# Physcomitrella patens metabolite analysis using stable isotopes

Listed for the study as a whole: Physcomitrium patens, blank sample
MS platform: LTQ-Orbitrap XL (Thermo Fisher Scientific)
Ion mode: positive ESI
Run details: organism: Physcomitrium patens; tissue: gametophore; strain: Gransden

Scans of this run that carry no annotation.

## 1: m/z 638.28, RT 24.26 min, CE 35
474.25 3
591.53 6
592.33 8
609.32 8
610.26 14
619.44 48
620.28 100

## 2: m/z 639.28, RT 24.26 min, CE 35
592.29 3
593.40 10
610.52 10
611.37 12
620.47 32
621.28 100

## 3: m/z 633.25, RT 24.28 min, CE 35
589.24 6
590.35 4
607.39 19
608.33 10
617.26 100
618.23 46

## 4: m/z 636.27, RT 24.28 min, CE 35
589.30 3
590.33 7
607.31 18
608.32 25
617.25 33
618.22 100

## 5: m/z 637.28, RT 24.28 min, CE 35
590.51 4
591.30 8
608.23 14
609.29 26
618.26 20
619.25 100

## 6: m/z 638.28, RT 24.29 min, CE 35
474.18 3
591.30 4
592.30 11
609.25 10
610.25 27
619.38 21
620.23 100

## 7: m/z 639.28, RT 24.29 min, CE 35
592.34 5
593.30 10
610.30 13
611.39 30
620.23 21
621.26 100

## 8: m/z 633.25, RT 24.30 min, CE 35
472.29 3
589.33 6
590.27 4
607.27 51
608.34 28
617.23 100
618.25 45

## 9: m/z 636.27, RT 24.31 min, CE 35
472.24 3
473.26 4
589.23 4
590.30 10
607.31 29
608.35 65
617.20 26
618.22 100

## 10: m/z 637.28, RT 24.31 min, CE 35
473.25 5
474.34 4
590.43 6
591.42 12
608.23 45
609.27 62
618.25 41
619.18 100

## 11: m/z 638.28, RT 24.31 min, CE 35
473.27 4
474.20 4
475.26 3
591.26 7
592.27 14
609.32 35
610.33 56
619.25 35
620.24 100

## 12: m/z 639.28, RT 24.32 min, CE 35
474.34 4
475.25 4
476.35 3
592.52 6
593.26 12
610.51 33
611.33 44
620.38 23
621.25 100

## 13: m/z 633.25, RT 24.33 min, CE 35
472.23 5
498.05 4
589.21 11
590.23 6
607.30 83
608.37 41
617.21 100
618.31 48

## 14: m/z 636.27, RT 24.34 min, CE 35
472.35 7
473.29 5
499.24 4
589.40 7
590.29 13
607.31 44
608.35 100
617.46 44
618.27 96

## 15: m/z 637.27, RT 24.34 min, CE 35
473.18 4
474.17 3
590.24 4
591.25 13
608.28 36
609.28 67
618.17 22
619.21 100

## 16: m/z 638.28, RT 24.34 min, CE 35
456.28 4
472.25 3
473.30 5
474.25 6
475.28 5
500.01 4
591.44 12
592.37 15
608.64 11
609.30 56
610.30 73
619.37 86
620.26 100

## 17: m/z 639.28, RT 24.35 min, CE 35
475.19 5
592.20 6
593.33 14
609.72 5
610.52 27
611.34 46
620.37 20
621.27 100

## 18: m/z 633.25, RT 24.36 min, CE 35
472.31 7
498.10 4
589.30 9
590.28 7
606.70 7
607.32 69
608.31 37
615.21 4
616.52 11
617.24 100
618.25 43

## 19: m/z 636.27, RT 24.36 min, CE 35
472.20 7
473.24 6
589.30 7
590.30 13
607.30 53
608.28 79
617.22 41
618.24 100

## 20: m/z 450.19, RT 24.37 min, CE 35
182.08 3
303.14 32
304.28 49
309.09 11
310.13 21
311.12 31
312.10 61
321.04 10
322.10 20
432.49 17
433.13 100

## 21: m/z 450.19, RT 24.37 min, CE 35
303.13 9
304.22 28
305.22 34
309.08 3
310.10 14
311.11 22
312.14 37
313.21 36
321.10 3
322.08 11
323.11 14
434.10 100

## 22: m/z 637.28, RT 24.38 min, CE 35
473.24 6
474.25 5
590.23 5
591.24 13
608.26 28
609.30 46
618.21 25
619.26 100

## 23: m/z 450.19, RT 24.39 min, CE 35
164.16 5
182.07 7
285.13 3
303.11 72
304.20 48
305.31 11
309.04 28
310.08 23
311.15 100
312.10 65
313.10 11
321.17 27
322.11 18
323.16 5
432.12 51
433.14 65
434.22 24

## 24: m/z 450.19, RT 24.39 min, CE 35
303.29 11
304.25 23
305.18 30
309.26 4
310.18 11
311.18 23
312.15 31
313.15 38
322.14 9
323.12 12
434.11 100

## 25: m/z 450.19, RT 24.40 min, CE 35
164.07 4
182.11 4
285.16 4
303.13 72
309.16 28
311.14 89
321.07 30
432.11 100

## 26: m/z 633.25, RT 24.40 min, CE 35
472.18 7
498.21 3
589.30 13
607.24 46
617.19 100

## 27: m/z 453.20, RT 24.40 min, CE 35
303.24 3
304.17 11
305.25 29
306.18 22
310.18 6
311.09 17
312.15 26
313.09 32
314.08 24
322.28 6
323.12 9
324.19 10
435.09 100

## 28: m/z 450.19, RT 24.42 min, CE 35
163.98 4
182.16 6
183.23 3
285.19 4
303.08 75
304.13 54
305.17 13
309.10 32
310.23 31
311.13 100
312.15 71
313.12 16
321.10 27
322.11 16
323.00 4
432.15 53
433.11 67
434.25 27

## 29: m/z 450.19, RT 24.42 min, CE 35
182.18 3
303.12 8
304.22 31
305.14 39
309.07 3
310.12 15
311.15 27
312.12 41
313.10 48
321.05 3
322.10 14
323.21 16
433.54 24
434.19 100

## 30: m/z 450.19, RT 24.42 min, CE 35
164.13 5
182.07 6
285.21 5
303.11 73
309.07 28
311.09 92
321.05 30
432.09 100

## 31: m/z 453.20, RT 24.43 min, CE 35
303.02 3
304.29 14
305.27 25
306.15 21
310.31 8
311.16 14
312.11 29
313.15 41
314.14 28
322.07 4
323.25 11
324.22 7
435.11 100

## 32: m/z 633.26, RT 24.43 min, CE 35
472.23 7
589.15 11
607.24 31
617.19 100

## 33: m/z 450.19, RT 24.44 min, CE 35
164.11 6
180.18 4
182.03 6
285.21 4
303.14 88
304.17 54
305.15 11
309.10 30
310.28 39
311.09 100
312.10 82
313.18 10
321.07 29
322.07 19
323.14 4
432.15 56
433.18 71
434.19 22

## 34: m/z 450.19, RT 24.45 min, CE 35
303.21 8
304.17 22
305.12 34
310.34 15
311.13 17
312.09 36
313.24 35
322.18 9
323.25 12
434.12 100

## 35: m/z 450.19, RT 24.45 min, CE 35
164.04 3
182.11 5
285.15 4
303.17 70
309.04 27
311.08 85
321.05 23
432.15 100

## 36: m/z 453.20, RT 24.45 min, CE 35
304.17 12
305.17 29
306.13 30
310.21 7
311.34 22
312.17 23
313.13 37
314.23 29
322.03 5
323.16 9
324.09 10
435.12 100

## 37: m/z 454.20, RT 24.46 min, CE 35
304.18 6
305.28 16
306.18 26
307.25 19
311.08 8
312.10 19
313.09 32
314.15 37
315.20 16
323.08 5
324.10 7
325.21 8
436.20 100

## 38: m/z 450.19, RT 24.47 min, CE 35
164.00 3
182.17 5
303.12 55
304.18 41
305.19 8
309.05 23
310.21 22
311.25 100
312.13 45
313.21 8
321.04 21
322.11 14
432.20 44
433.15 48
434.16 17

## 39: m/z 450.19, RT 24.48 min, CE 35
303.14 6
304.16 25
305.24 33
309.31 4
310.19 11
311.13 20
312.15 33
313.16 37
322.19 10
323.14 11
434.07 100

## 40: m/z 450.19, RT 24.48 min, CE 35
164.16 3
182.14 4
285.17 3
303.19 65
309.07 29
311.12 85
320.56 4
321.24 26
432.14 100
